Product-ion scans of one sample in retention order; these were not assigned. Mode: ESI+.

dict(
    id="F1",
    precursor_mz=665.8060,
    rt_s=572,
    masses=[663.4659, 662.5001, 307.2598, 663.4142, 117.0901, 302.2175, 81.0288, 247.8174, 273.2056, 305.8734, 121.0675, 515.9528, 526.8535, 108.0843, 523.6542, 664.1678, 302.7137, 267.1777],
    heights=[100, 57, 53, 53, 51, 42, 38, 37, 37, 34, 33, 33, 33, 32, 32, 32, 31, 30]
)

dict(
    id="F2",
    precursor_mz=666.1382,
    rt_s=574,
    masses=[663.4398, 664.4955, 663.4961, 663.4705, 467.3101, 545.3478, 581.4263, 647.7405, 664.4281, 506.3305, 560.7645, 663.1888, 507.2587, 646.4501, 389.2583, 411.3990, 488.3138, 459.3068],
    heights=[100, 100, 95, 90, 77, 68, 63, 63, 62, 58, 58, 58, 57, 57, 55, 55, 53, 52]
)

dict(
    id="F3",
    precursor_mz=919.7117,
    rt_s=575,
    masses=[919.7069, 838.5549, 915.6187, 916.6342, 839.0761, 789.9969, 537.2911, 872.3214, 751.5492, 859.8732, 337.1357, 862.2312, 789.9702, 353.2469, 915.7325, 427.2296, 843.0242, 916.1275],
    heights=[100, 17, 17, 16, 15, 14, 14, 13, 12, 12, 11, 11, 11, 11, 10, 10, 9, 9]
)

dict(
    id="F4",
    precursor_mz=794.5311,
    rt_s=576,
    masses=[794.5193, 309.2809, 761.5165, 283.2559, 791.0560, 467.3004, 792.5648, 793.0005, 461.2419, 267.1760, 554.3710, 285.8573, 389.2624, 792.0573, 133.0911, 481.3129, 790.8464, 791.5958],
    heights=[100, 18, 17, 16, 16, 15, 15, 15, 14, 14, 14, 14, 14, 14, 13, 13, 13, 13]
)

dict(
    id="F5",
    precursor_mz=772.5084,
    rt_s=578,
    masses=[772.5182, 769.1866, 768.5476, 769.8698, 117.0886, 265.1027, 195.0981, 307.2648, 769.5333, 735.4727, 667.3599, 770.0749, 413.3176, 746.2197, 769.0421, 419.2262, 133.0799, 337.1240],
    heights=[100, 22, 19, 17, 16, 16, 13, 13, 12, 11, 11, 11, 10, 10, 10, 10, 10, 9]
)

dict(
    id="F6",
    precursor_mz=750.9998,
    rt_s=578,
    masses=[751.0027, 747.5552, 748.8290, 749.0272, 307.2606, 747.4761, 175.1447, 747.0317, 525.3535, 117.0876, 748.5173, 108.0824, 748.9280, 484.9586, 286.8644, 309.2788, 735.1272, 261.1998],
    heights=[100, 35, 19, 17, 17, 16, 16, 15, 14, 13, 13, 12, 12, 12, 11, 11, 11, 11]
)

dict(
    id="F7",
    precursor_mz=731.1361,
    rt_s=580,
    masses=[728.4887, 728.9905, 729.4950, 727.5160, 731.1467, 729.2380, 301.1204, 451.2789, 518.5955, 728.6476, 406.7564, 728.0055, 259.8539, 554.3784, 315.1877, 166.1293, 388.2479, 199.0962],
    heights=[100, 66, 30, 21, 19, 11, 9, 9, 9, 9, 9, 9, 8, 8, 8, 7, 7, 7]
)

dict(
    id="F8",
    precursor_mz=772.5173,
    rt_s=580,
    masses=[772.5071, 769.5138, 769.5735, 770.5982, 769.0176, 117.0877, 768.5127, 716.1368, 769.6335, 770.5400, 199.1366, 729.9720, 717.8854, 133.0904, 770.0405, 768.8511, 393.7012, 768.7594],
    heights=[100, 24, 19, 17, 15, 15, 14, 13, 13, 13, 12, 12, 11, 11, 11, 10, 10, 9]
)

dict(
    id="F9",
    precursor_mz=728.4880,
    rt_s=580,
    masses=[728.4911, 725.9987, 726.5142, 314.1907, 590.0798, 591.4196, 686.4354, 459.7971, 725.5500, 513.0074, 560.8831, 287.1913, 725.2242, 724.4797, 725.8255, 117.0887, 460.8099, 235.1545],
    heights=[100, 17, 15, 13, 13, 13, 12, 12, 11, 11, 11, 10, 10, 10, 10, 10, 10, 9]
)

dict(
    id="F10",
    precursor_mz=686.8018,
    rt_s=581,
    masses=[686.7989, 683.4887, 684.4661, 684.9672, 683.9854, 305.1800, 197.1013, 684.3300, 257.8368, 371.0859, 325.2182, 208.9104, 369.3200, 615.3895, 683.0667, 615.4143, 630.3619, 323.0951],
    heights=[100, 49, 48, 36, 29, 16, 14, 13, 13, 13, 12, 12, 12, 12, 12, 11, 11, 11]
)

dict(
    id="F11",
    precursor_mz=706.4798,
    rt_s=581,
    masses=[706.4735, 704.4677, 703.5062, 203.0502, 283.2768, 123.0428, 133.0785, 309.2746, 334.0118, 561.3536, 703.9850, 123.1456, 704.8113, 409.2728, 628.2003, 177.1615, 537.3386, 592.4045],
    heights=[100, 33, 32, 26, 22, 20, 19, 19, 15, 15, 15, 14, 14, 14, 14, 13, 13, 13]
)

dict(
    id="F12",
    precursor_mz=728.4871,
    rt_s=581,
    masses=[728.4917, 725.5176, 726.5071, 409.2653, 676.7850, 301.2040, 305.1886, 510.8566, 675.0187, 173.0853, 121.0580, 549.1424, 311.1327, 358.8169, 725.4330, 386.7282, 725.2285, 131.0351],
    heights=[100, 36, 28, 15, 12, 10, 10, 10, 9, 9, 9, 9, 8, 8, 8, 8, 8, 8]
)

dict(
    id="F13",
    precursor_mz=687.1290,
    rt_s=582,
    masses=[687.1290, 683.9860, 684.4686, 685.4559, 683.4803, 684.9635, 373.2372, 685.5429, 663.7668, 679.4582, 293.1915, 234.8424, 669.5226, 684.1220, 685.3120, 685.3545, 496.8312, 115.0760],
    heights=[100, 45, 42, 36, 24, 24, 10, 9, 9, 9, 8, 8, 8, 8, 7, 7, 7, 7]
)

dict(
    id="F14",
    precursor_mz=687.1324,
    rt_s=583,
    masses=[687.1316, 684.4597, 683.4803, 684.9686, 685.4581, 683.9767, 685.1342, 685.5876, 683.5299, 305.8789, 684.7957, 350.2187, 685.3760, 684.1619, 190.9072, 389.2548, 343.8344, 155.1050],
    heights=[100, 70, 36, 30, 26, 21, 16, 11, 9, 7, 7, 7, 7, 7, 6, 6, 6, 6]
)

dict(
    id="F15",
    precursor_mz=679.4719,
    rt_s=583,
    masses=[677.1111, 676.7905, 677.4535, 677.7978, 679.4700, 676.4781, 466.8006, 676.5352, 677.3187, 670.9443, 224.1406, 266.8416, 549.3113, 267.1857, 283.2598, 302.7055, 157.1378, 272.1958],
    heights=[100, 76, 52, 29, 23, 17, 14, 13, 12, 11, 11, 11, 11, 11, 11, 11, 10, 10]
)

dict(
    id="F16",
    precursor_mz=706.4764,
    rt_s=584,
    masses=[706.4736, 703.4974, 704.4907, 703.0034, 108.0839, 703.3248, 704.8071, 309.2824, 222.1257, 166.1234, 704.4655, 703.4445, 702.6625, 651.4382, 703.2272, 283.2639, 693.4364, 703.1962],
    heights=[100, 39, 14, 14, 13, 12, 12, 10, 10, 10, 10, 9, 9, 8, 8, 7, 7, 7]
)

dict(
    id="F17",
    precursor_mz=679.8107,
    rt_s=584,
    masses=[677.4597, 677.1245, 676.7866, 677.7920, 301.2028, 676.4687, 678.1022, 379.7277, 525.3398, 678.1426, 157.1098, 582.3872, 200.9916, 175.1356, 285.8546, 677.7082, 358.0737, 417.2680],
    heights=[100, 79, 55, 23, 19, 14, 13, 13, 13, 11, 10, 10, 10, 10, 9, 9, 9, 9]
)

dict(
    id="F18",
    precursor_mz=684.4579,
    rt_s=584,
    masses=[684.4562, 682.4618, 680.9830, 307.2582, 283.2620, 681.4598, 217.0976, 681.5848, 682.0010, 244.1567, 228.1459, 680.9261, 583.3996, 556.9810, 233.1487, 373.2655, 677.9363, 160.1472],
    heights=[100, 36, 31, 27, 26, 25, 22, 21, 20, 19, 18, 17, 17, 16, 15, 15, 15, 14]
)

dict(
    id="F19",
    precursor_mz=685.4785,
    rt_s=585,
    masses=[685.4711, 682.4609, 358.2384, 683.5637, 683.4918, 185.1172, 389.2469, 682.5069, 286.8572, 650.1052, 186.1232, 380.8900, 557.1827, 613.4324, 681.8109, 503.3136, 525.3832, 661.9726],
    heights=[100, 45, 43, 43, 42, 37, 36, 35, 33, 33, 32, 30, 30, 30, 29, 28, 27, 27]
)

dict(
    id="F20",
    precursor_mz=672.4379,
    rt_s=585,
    masses=[672.4418, 670.4550, 670.7993, 283.2585, 117.0908, 668.9747, 669.9649, 670.2609, 146.1197, 670.6966, 389.2542, 438.2870, 217.0908, 667.7523, 151.0711, 617.4357, 669.6031, 600.8864],
    heights=[100, 41, 22, 21, 20, 17, 15, 15, 14, 13, 12, 11, 10, 10, 10, 10, 10, 10]
)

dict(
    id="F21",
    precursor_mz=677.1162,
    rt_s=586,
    masses=[677.1143, 674.4878, 215.1408, 244.1681, 673.4913, 675.4517, 675.3914, 248.1647, 516.3648, 247.8284, 247.1592, 674.9666, 331.1904, 505.3394, 673.9951, 353.9037, 235.1635, 215.1796],
    heights=[100, 27, 24, 24, 24, 20, 19, 18, 16, 15, 15, 15, 14, 14, 14, 12, 12, 11]
)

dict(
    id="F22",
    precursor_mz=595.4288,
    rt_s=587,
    masses=[595.4252, 270.2283, 183.0182, 289.1706, 319.2308, 431.1898, 523.3453, 591.8798, 174.0797, 460.3742, 593.4440, 410.9744, 552.9615, 593.3563, 310.3136, 213.0077, 265.1419, 411.3528],
    heights=[100, 14, 12, 11, 11, 11, 10, 10, 9, 9, 8, 8, 8, 8, 8, 7, 7, 7]
)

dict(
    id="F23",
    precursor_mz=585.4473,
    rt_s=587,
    masses=[585.4451, 583.3749, 558.0253, 529.3901, 583.2684, 410.9007, 583.3105, 287.9541, 83.0823, 250.1131, 559.2895, 113.0501, 181.0871, 251.1914, 299.2445, 347.1770, 221.0751, 80.9337],
    heights=[100, 16, 10, 9, 8, 7, 7, 7, 6, 6, 6, 6, 6, 6, 6, 6, 5, 5]
)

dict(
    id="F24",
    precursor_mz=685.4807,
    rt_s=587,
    masses=[681.7158, 683.4751, 683.5209, 683.9663, 681.9857, 81.0287, 612.4255, 677.9169, 621.4186, 117.0915, 157.1024, 422.1577, 681.3121, 496.8295, 619.7853, 198.1327, 307.2619, 345.7278],
    heights=[100, 67, 62, 53, 45, 42, 38, 37, 34, 33, 33, 33, 32, 31, 30, 29, 29, 29]
)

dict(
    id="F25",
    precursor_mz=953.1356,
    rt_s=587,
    masses=[953.1331, 950.1521, 868.5593, 817.6419, 951.1748, 283.2587, 949.2891, 150.0610, 429.2989, 284.2737, 307.1788, 562.9839, 133.0906, 581.3839, 619.4301, 313.2045, 889.3262, 832.5831],
    heights=[100, 30, 26, 25, 25, 25, 24, 23, 22, 22, 21, 20, 20, 20, 19, 18, 17, 16]
)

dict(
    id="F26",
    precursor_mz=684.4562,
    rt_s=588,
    masses=[684.4626, 681.4846, 682.4802, 468.3206, 681.1992, 467.3108, 682.4458, 351.2243, 151.0776, 429.7863, 526.3137, 257.8293, 435.8006, 123.0361, 158.1241, 307.1083, 574.9880, 648.4126],
    heights=[100, 74, 68, 38, 38, 36, 35, 34, 33, 32, 31, 30, 30, 29, 29, 28, 28, 28]
)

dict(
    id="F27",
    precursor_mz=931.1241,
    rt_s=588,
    masses=[931.1215, 283.2642, 928.1132, 929.6208, 843.5450, 928.6459, 929.3109, 166.1286, 880.5848, 846.5833, 366.1198, 746.0433, 674.4325, 764.9731, 193.1296, 729.9769, 845.4022, 849.4376],
    heights=[100, 37, 35, 25, 21, 20, 19, 18, 16, 15, 14, 14, 14, 14, 13, 13, 13, 13]
)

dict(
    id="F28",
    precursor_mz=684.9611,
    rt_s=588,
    masses=[684.9657, 681.4686, 190.9101, 682.3331, 681.7314, 682.2636, 267.1980, 564.2576, 681.9949, 157.1115, 598.1288, 584.9036, 682.9757, 681.1951, 233.1862, 331.2639, 521.0241, 265.1018],
    heights=[100, 34, 22, 17, 16, 16, 16, 14, 14, 13, 13, 12, 12, 12, 11, 11, 11, 11]
)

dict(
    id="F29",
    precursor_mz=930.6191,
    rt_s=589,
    masses=[930.6167, 928.1285, 309.2765, 928.6350, 926.6628, 927.6163, 903.6440, 389.2411, 802.4944, 89.0622, 283.2642, 186.1229, 260.1417, 756.5266, 810.0372, 912.9561, 165.0548, 673.4518],
    heights=[100, 18, 14, 13, 13, 13, 9, 8, 8, 8, 8, 8, 7, 7, 7, 7, 7, 7]
)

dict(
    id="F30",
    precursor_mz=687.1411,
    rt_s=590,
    masses=[687.1345, 684.9608, 685.4646, 684.4683, 364.2462, 247.8318, 313.1984, 525.8481, 684.7379, 233.1730, 616.0741, 684.2263, 447.2919, 215.1467, 322.7137, 679.4599, 685.1548, 157.1034],
    heights=[100, 11, 11, 9, 7, 4, 4, 3, 3, 3, 2, 2, 2, 2, 2, 2, 2, 2]
)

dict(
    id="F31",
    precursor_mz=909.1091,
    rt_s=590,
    masses=[909.1125, 906.0967, 906.6083, 283.2600, 824.5453, 905.6027, 906.6660, 771.6635, 321.2637, 823.5710, 301.2175, 907.1189, 175.0956, 847.5795, 904.9612, 322.2050, 826.5256, 838.2169],
    heights=[100, 26, 26, 25, 24, 21, 15, 13, 13, 12, 12, 12, 11, 11, 11, 10, 10, 10]
)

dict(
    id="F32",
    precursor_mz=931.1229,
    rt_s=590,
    masses=[931.1226, 928.1351, 927.6108, 928.0830, 284.2660, 283.2663, 928.0065, 259.1844, 871.6016, 928.6608, 309.2723, 397.9304, 929.1376, 277.0397, 405.3165, 927.1288, 798.9385, 700.3509],
    heights=[100, 37, 36, 21, 19, 16, 15, 15, 12, 11, 11, 10, 10, 10, 10, 10, 9, 9]
)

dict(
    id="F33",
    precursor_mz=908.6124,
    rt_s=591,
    masses=[908.6089, 906.1049, 905.6031, 283.2646, 906.6026, 905.1050, 905.2965, 284.2689, 851.5695, 905.0628, 825.5566, 849.6283, 776.5319, 870.3292, 906.7532, 904.6086, 517.2090, 475.1043],
    heights=[100, 23, 19, 18, 14, 10, 9, 7, 6, 6, 6, 6, 6, 6, 6, 6, 5, 5]
)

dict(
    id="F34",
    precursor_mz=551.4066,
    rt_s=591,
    masses=[551.4010, 180.9159, 137.0591, 177.1273, 393.2385, 339.1636, 308.7762, 164.0836, 268.1350, 405.2433, 331.2247, 307.1685, 548.4361, 99.1207, 417.8023, 269.1018, 119.0876, 181.0817],
    heights=[100, 9, 8, 8, 8, 7, 7, 6, 6, 6, 6, 6, 6, 6, 6, 5, 5, 5]
)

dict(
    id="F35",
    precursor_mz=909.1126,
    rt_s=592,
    masses=[909.1067, 906.1098, 905.6089, 906.6013, 907.1018, 283.2692, 907.6021, 773.6661, 826.5350, 904.9512, 905.3035, 321.2461, 889.5898, 906.3029, 183.0569, 217.0938, 251.1295, 588.4188],
    heights=[100, 46, 36, 28, 15, 12, 9, 7, 7, 7, 7, 7, 7, 6, 6, 6, 6, 6]
)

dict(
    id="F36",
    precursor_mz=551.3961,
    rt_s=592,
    masses=[551.4026, 137.0544, 211.1006, 549.3481, 80.9459, 216.9151, 323.1072, 342.1723, 160.9591, 285.2876, 181.0751, 255.1194, 334.0901, 253.1326, 101.1054, 151.0705, 331.1308, 375.1426],
    heights=[100, 13, 11, 10, 8, 8, 8, 8, 7, 7, 7, 7, 7, 6, 6, 6, 6, 6]
)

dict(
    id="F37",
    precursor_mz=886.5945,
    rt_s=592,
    masses=[884.0968, 886.5906, 884.5911, 883.6128, 883.5576, 211.0967, 309.2758, 414.2585, 433.6527, 312.2630, 561.3428, 262.1880, 547.1766, 807.5471, 828.0619, 869.3447, 147.0064, 883.9728],
    heights=[100, 55, 42, 19, 17, 13, 12, 10, 10, 9, 9, 9, 8, 8, 8, 8, 7, 7]
)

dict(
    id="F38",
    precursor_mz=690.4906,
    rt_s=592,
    masses=[687.1342, 687.4733, 687.8099, 686.8056, 690.4835, 81.0264, 688.1434, 688.6391, 621.4162, 281.1804, 688.0917, 175.1293, 687.9764, 527.3496, 108.0857, 301.7196, 648.2793, 246.9282],
    heights=[100, 79, 46, 44, 27, 8, 7, 7, 7, 6, 6, 6, 6, 6, 5, 5, 5, 5]
)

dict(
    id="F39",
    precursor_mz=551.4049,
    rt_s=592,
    masses=[551.4018, 183.0654, 323.2368, 549.3357, 549.8593, 275.0038, 549.2012, 173.1251, 529.0045, 270.2188, 333.1541, 549.4895, 311.1428, 207.0292, 281.3025, 526.4175, 548.9321, 321.2174],
    heights=[100, 4, 4, 3, 3, 3, 3, 3, 3, 3, 3, 3, 3, 2, 2, 2, 2, 2]
)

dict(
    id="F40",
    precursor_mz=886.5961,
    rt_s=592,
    masses=[886.5965, 883.5841, 884.5858, 884.0934, 885.0946, 883.8466, 283.2684, 884.9388, 284.2633, 883.0729, 805.5383, 803.5399, 675.9385, 310.2508, 840.5807, 227.1262, 244.1724, 807.4290],
    heights=[100, 39, 37, 29, 18, 14, 14, 12, 12, 11, 10, 10, 9, 9, 8, 8, 8, 8]
)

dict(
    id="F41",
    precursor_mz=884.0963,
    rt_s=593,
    masses=[884.0981, 880.6146, 283.2625, 307.2644, 600.4286, 309.2814, 354.2473, 879.6430, 880.2643, 879.9473, 548.8947, 881.0359, 131.0769, 460.2644, 782.9722, 854.8738, 115.9613, 409.7677],
    heights=[100, 34, 31, 16, 15, 15, 15, 15, 14, 13, 13, 13, 13, 13, 13, 13, 11, 11]
)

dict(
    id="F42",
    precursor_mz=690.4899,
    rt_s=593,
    masses=[687.4699, 687.1354, 686.7985, 687.8004, 690.4921, 687.9736, 688.4573, 688.1391, 87.0383, 395.0121, 506.3397, 681.3736, 685.4426, 313.2109, 520.5970, 351.2034, 387.3112, 612.4080],
    heights=[100, 80, 54, 41, 35, 19, 12, 12, 6, 6, 6, 5, 5, 5, 5, 5, 5, 5]
)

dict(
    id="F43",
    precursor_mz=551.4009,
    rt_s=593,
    masses=[551.4025, 255.1245, 384.9673, 99.0398, 549.3472, 348.8900, 494.0572, 509.2513, 266.0948, 209.1194, 287.2881, 307.1544, 527.0248, 123.0474, 231.0639, 158.9642, 212.9893, 234.1512],
    heights=[100, 6, 4, 4, 4, 4, 4, 4, 3, 3, 3, 3, 3, 3, 3, 3, 3, 3]
)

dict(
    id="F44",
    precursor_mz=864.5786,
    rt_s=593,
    masses=[864.5798, 861.5750, 862.5870, 862.0794, 779.5367, 309.2806, 862.9301, 839.2564, 862.2779, 283.2565, 628.0683, 781.5059, 325.2181, 611.4262, 844.5890, 852.0759, 782.5259, 821.8879],
    heights=[100, 67, 54, 49, 20, 17, 13, 10, 10, 9, 9, 8, 8, 8, 8, 7, 7, 7]
)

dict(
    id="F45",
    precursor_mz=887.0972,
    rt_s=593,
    masses=[884.0894, 884.5991, 883.5951, 887.0981, 885.1153, 804.5403, 802.5212, 792.5656, 884.9435, 883.0872, 883.8621, 874.4572, 803.5200, 221.1534, 309.2304, 870.5675, 861.0932, 195.1488],
    heights=[100, 79, 75, 75, 35, 25, 13, 10, 10, 9, 9, 8, 8, 8, 8, 8, 7, 7]
)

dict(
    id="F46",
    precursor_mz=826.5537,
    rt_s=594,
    masses=[822.9057, 822.5689, 826.5600, 823.2314, 822.2392, 824.5436, 823.0478, 823.5674, 332.2314, 88.0450, 821.5000, 373.2420, 416.1842, 542.0102, 350.2220, 818.1898, 309.3110, 784.5231],
    heights=[100, 93, 55, 44, 28, 19, 19, 14, 12, 12, 11, 10, 10, 10, 10, 10, 9, 9]
)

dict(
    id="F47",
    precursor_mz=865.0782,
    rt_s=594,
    masses=[865.0832, 862.0845, 861.5756, 862.5817, 863.0671, 791.4979, 283.2633, 783.0248, 804.5430, 817.5591, 608.0543, 862.1763, 786.5723, 309.2837, 311.2960, 782.5294, 838.0131, 245.0180],
    heights=[100, 66, 63, 49, 26, 8, 7, 6, 6, 5, 5, 5, 4, 4, 4, 4, 4, 4]
)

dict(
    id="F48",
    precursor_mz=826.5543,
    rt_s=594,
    masses=[822.9004, 826.5470, 822.5735, 823.2383, 822.2288, 823.0784, 823.5562, 824.0607, 309.2880, 375.2580, 822.9687, 824.5847, 603.3999, 742.9963, 579.3865, 823.3590, 824.1686, 824.8909],
    heights=[100, 85, 79, 54, 34, 23, 16, 15, 12, 12, 12, 12, 10, 10, 10, 10, 10, 10]
)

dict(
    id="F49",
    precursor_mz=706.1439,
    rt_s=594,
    masses=[706.1478, 702.9608, 703.4944, 702.4904, 703.8186, 173.0774, 157.1077, 175.0708, 331.2338, 651.7772, 185.1209, 702.5330, 505.3409, 213.7946, 687.1340, 496.8434, 659.4430, 506.3348],
    heights=[100, 33, 22, 21, 16, 16, 15, 14, 13, 13, 13, 12, 11, 11, 11, 11, 11, 10]
)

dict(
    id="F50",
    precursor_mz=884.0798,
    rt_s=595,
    masses=[884.0895, 881.6198, 881.2773, 737.5098, 768.5475, 881.0920, 252.1977, 389.2539, 802.5132, 882.1008, 117.0871, 852.5470, 850.0630, 881.8422, 214.1501, 800.1198, 633.1151, 636.3546],
    heights=[100, 29, 16, 14, 14, 13, 13, 11, 11, 10, 10, 10, 10, 10, 9, 9, 9, 9]
)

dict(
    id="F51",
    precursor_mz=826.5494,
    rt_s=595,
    masses=[822.9011, 826.5569, 822.5665, 823.2310, 824.6087, 283.2650, 309.2765, 822.2230, 823.5071, 823.5683, 824.0732, 824.5275, 583.3315, 765.7284, 818.4439, 276.8464, 538.4350, 789.5652],
    heights=[100, 91, 56, 52, 22, 19, 18, 18, 18, 16, 13, 13, 12, 12, 11, 10, 10, 10]
)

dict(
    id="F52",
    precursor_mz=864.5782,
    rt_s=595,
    masses=[861.5773, 862.0758, 864.5805, 862.5894, 809.8552, 780.9888, 860.5602, 861.0708, 780.5139, 862.4282, 782.5286, 858.5923, 283.2633, 861.8212, 707.1458, 861.9518, 197.0791, 145.0680],
    heights=[100, 89, 89, 41, 11, 9, 9, 9, 9, 9, 8, 8, 8, 8, 7, 7, 7, 7]
)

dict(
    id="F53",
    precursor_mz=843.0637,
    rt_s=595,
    masses=[840.5757, 843.0690, 840.0798, 839.5708, 841.0731, 283.2607, 840.3488, 839.0572, 210.8875, 115.0798, 509.2325, 839.7964, 584.4120, 701.5159, 839.1775, 366.2396, 703.3929, 309.2774],
    heights=[100, 85, 67, 61, 53, 23, 20, 12, 11, 9, 9, 9, 9, 9, 9, 8, 8, 8]
)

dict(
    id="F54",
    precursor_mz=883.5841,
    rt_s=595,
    masses=[883.5882, 881.5992, 805.0425, 881.6522, 880.0953, 880.5829, 314.9981, 861.5829, 879.5698, 708.4948, 879.1017, 829.5524, 881.1110, 880.3053, 273.1869, 849.5451, 848.5729, 805.5576],
    heights=[100, 35, 22, 21, 16, 16, 16, 15, 15, 15, 15, 14, 14, 13, 13, 13, 12, 12]
)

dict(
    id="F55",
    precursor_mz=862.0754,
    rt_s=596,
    masses=[862.0803, 859.6046, 309.2756, 859.0903, 783.0079, 858.5679, 858.8853, 435.8211, 860.0911, 254.1896, 859.5404, 860.0004, 859.2176, 860.5536, 283.2605, 805.0367, 776.9936, 390.7894],
    heights=[100, 25, 19, 17, 12, 11, 10, 9, 9, 8, 8, 7, 7, 7, 7, 7, 6, 6]
)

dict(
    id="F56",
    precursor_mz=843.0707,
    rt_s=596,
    masses=[840.0656, 839.5574, 843.0689, 840.5656, 841.0660, 283.2507, 309.2801, 840.2167, 841.3613, 760.5096, 823.5269, 796.1589, 826.8980, 839.0252, 841.2108, 750.6249, 432.2640, 700.9953],
    heights=[100, 93, 77, 33, 31, 12, 10, 9, 9, 7, 6, 6, 6, 6, 6, 6, 5, 5]
)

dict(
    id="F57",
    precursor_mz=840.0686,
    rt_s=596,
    masses=[840.0614, 309.2774, 838.0754, 837.2453, 838.5592, 836.5730, 283.2668, 837.5762, 760.5230, 525.3463, 247.0379, 314.2112, 149.1311, 255.1600, 304.6843, 838.2519, 753.0538, 754.5066],
    heights=[100, 24, 19, 16, 13, 13, 12, 12, 11, 11, 9, 8, 8, 8, 8, 8, 7, 7]
)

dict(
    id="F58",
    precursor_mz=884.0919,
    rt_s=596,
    masses=[884.0915, 805.5652, 309.2754, 804.5312, 805.0447, 880.9335, 881.6268, 753.2170, 881.0668, 329.1834, 205.0853, 882.2138, 661.9424, 881.1203, 180.1232, 848.5456, 806.0251, 135.1071],
    heights=[100, 25, 21, 19, 18, 15, 10, 10, 9, 9, 8, 8, 8, 8, 7, 7, 7, 7]
)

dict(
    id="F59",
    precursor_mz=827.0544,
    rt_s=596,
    masses=[827.0516, 822.9070, 309.2804, 823.2430, 823.5468, 429.2881, 747.5014, 749.4504, 823.8973, 768.0768, 783.0273, 815.5764, 824.0744, 572.3737, 685.7776, 263.1964, 273.1634, 350.7178],
    heights=[100, 37, 29, 21, 19, 13, 13, 12, 11, 11, 11, 11, 11, 10, 10, 9, 9, 9]
)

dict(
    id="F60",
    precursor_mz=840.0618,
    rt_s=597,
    masses=[840.0623, 838.0912, 837.2393, 837.5707, 309.2751, 836.5441, 837.9019, 760.5194, 283.2729, 837.0776, 761.5478, 758.9902, 786.0739, 809.8427, 838.5172, 782.2295, 822.5516, 376.0057],
    heights=[100, 16, 15, 13, 11, 9, 8, 7, 7, 6, 6, 5, 5, 5, 5, 5, 4, 4]
)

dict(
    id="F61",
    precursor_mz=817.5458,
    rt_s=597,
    masses=[817.5510, 309.2784, 815.5369, 283.2664, 814.5418, 795.5429, 731.5334, 815.0464, 814.0460, 157.1209, 813.5198, 737.0126, 363.9092, 794.4069, 255.1583, 183.0931, 496.3300, 403.1529],
    heights=[100, 18, 14, 11, 11, 11, 10, 9, 8, 7, 7, 7, 6, 6, 6, 6, 6, 6]
)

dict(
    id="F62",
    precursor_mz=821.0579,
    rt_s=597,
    masses=[818.0507, 817.5471, 818.5501, 821.0558, 309.2780, 819.0568, 819.5521, 283.2598, 739.0108, 291.2162, 117.0877, 818.4304, 514.9835, 247.8322, 402.9426, 401.2640, 438.8035, 699.5011],
    heights=[100, 92, 85, 82, 24, 21, 20, 14, 9, 6, 6, 6, 6, 5, 5, 5, 5, 5]
)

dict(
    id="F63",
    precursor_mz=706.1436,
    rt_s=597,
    masses=[706.1486, 703.4838, 704.5012, 702.9700, 704.0002, 703.2362, 628.7391, 265.1378, 117.0914, 267.1599, 186.1243, 663.3737, 698.4896, 221.0639, 668.9490, 698.9442, 450.2328, 254.1744],
    heights=[100, 25, 25, 15, 11, 9, 9, 8, 8, 8, 7, 7, 7, 6, 6, 6, 6, 6]
)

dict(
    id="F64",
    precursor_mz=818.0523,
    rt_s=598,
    masses=[818.0476, 815.5663, 815.0818, 438.2961, 283.2654, 816.0383, 309.2750, 310.2786, 438.7896, 815.2444, 305.8656, 736.9905, 333.1809, 364.2561, 409.3770, 207.1363, 267.1775, 760.5256],
    heights=[100, 17, 17, 10, 7, 7, 7, 6, 5, 5, 5, 5, 4, 4, 4, 4, 4, 4]
)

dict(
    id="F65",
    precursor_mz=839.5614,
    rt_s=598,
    masses=[839.5634, 837.5923, 837.0610, 309.2779, 760.5115, 837.2932, 283.2609, 769.5144, 835.5077, 751.4966, 378.4501, 505.3358, 825.2411, 510.2359, 753.7908, 824.0658, 836.8824, 313.7177],
    heights=[100, 27, 17, 16, 14, 11, 8, 8, 7, 7, 7, 7, 6, 6, 6, 6, 6, 6]
)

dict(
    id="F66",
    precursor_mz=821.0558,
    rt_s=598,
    masses=[817.5468, 821.0552, 818.0512, 818.5530, 819.0638, 309.2748, 283.2628, 795.5451, 817.0538, 783.5383, 738.5010, 739.0034, 761.5066, 509.3466, 818.3666, 743.8442, 818.1952, 329.7311],
    heights=[100, 72, 72, 42, 14, 11, 7, 6, 6, 6, 5, 5, 4, 4, 4, 4, 4, 3]
)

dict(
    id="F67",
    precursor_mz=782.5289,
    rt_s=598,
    masses=[782.5287, 780.5359, 780.0529, 309.2863, 779.0112, 781.0170, 780.8839, 779.5355, 111.1070, 779.6016, 724.8352, 310.2468, 402.4154, 310.2778, 779.8712, 211.0182, 536.5796, 145.0838],
    heights=[100, 24, 22, 18, 14, 13, 12, 11, 8, 8, 7, 7, 7, 7, 7, 6, 6, 6]
)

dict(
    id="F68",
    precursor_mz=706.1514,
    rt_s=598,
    masses=[706.1484, 703.9968, 703.4888, 702.4860, 704.5034, 702.9858, 244.1697, 677.7358, 355.2351, 704.2823, 125.0747, 274.1842, 389.2517, 680.0674, 338.2202, 363.9090, 117.0892, 215.1553],
    heights=[100, 30, 25, 19, 19, 16, 14, 12, 11, 9, 9, 9, 9, 9, 9, 9, 8, 8]
)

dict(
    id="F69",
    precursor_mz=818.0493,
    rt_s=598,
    masses=[818.0527, 815.5529, 815.0665, 283.2585, 309.2775, 816.0965, 783.0237, 816.0423, 760.5581, 797.4935, 310.2869, 611.4188, 758.8559, 253.1261, 233.1707, 739.5082, 805.4915, 814.5363],
    heights=[100, 10, 8, 8, 7, 6, 5, 4, 4, 4, 3, 3, 3, 3, 3, 3, 3, 3]
)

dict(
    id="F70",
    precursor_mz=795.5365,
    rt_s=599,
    masses=[795.5359, 283.2609, 309.2804, 793.5629, 792.0350, 784.5909, 791.5180, 793.5005, 760.5093, 792.5457, 792.9255, 793.0584, 79.0607, 576.3781, 369.2482, 760.2668, 641.4172, 716.5285],
    heights=[100, 14, 14, 9, 8, 7, 7, 6, 6, 6, 5, 5, 4, 4, 4, 4, 4, 4]
)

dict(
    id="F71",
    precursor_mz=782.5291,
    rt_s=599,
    masses=[782.5271, 309.2730, 780.0502, 780.5311, 283.2616, 779.2758, 779.5258, 173.0816, 277.1425, 521.9901, 779.8654, 781.0181, 421.9389, 752.5116, 198.1103, 778.8588, 780.2058, 310.2836],
    heights=[100, 25, 19, 14, 9, 9, 8, 8, 8, 7, 7, 7, 6, 6, 6, 6, 6, 6]
)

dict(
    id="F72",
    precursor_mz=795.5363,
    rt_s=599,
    masses=[795.5374, 309.2795, 793.0528, 792.5384, 793.5470, 283.2655, 761.0249, 791.5443, 725.4869, 615.7515, 175.1318, 99.0780, 310.3095, 715.4443, 708.4982, 760.5116, 385.1542, 460.1948],
    heights=[100, 14, 10, 6, 6, 4, 4, 3, 3, 3, 3, 3, 2, 2, 2, 2, 2, 2]
)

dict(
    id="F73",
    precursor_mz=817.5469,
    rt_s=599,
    masses=[817.5490, 783.0305, 309.2767, 814.5575, 310.2867, 247.8259, 496.3257, 739.0101, 760.5200, 81.0314, 206.1337, 283.2606, 554.3749, 766.0253, 786.5463, 579.1706, 796.5119, 815.4392],
    heights=[100, 8, 7, 6, 5, 5, 4, 4, 4, 4, 4, 4, 4, 4, 4, 3, 3, 3]
)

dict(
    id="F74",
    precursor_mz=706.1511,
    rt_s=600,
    masses=[706.1517, 703.9790, 704.5029, 703.4801, 702.4891, 197.0780, 389.2456, 90.9723, 641.4128, 157.1072, 234.8372, 429.2985, 679.4592, 703.4255, 375.3217, 390.2598, 704.4280, 363.9120],
    heights=[100, 32, 16, 16, 14, 8, 7, 7, 7, 7, 6, 6, 6, 6, 6, 6, 6, 6]
)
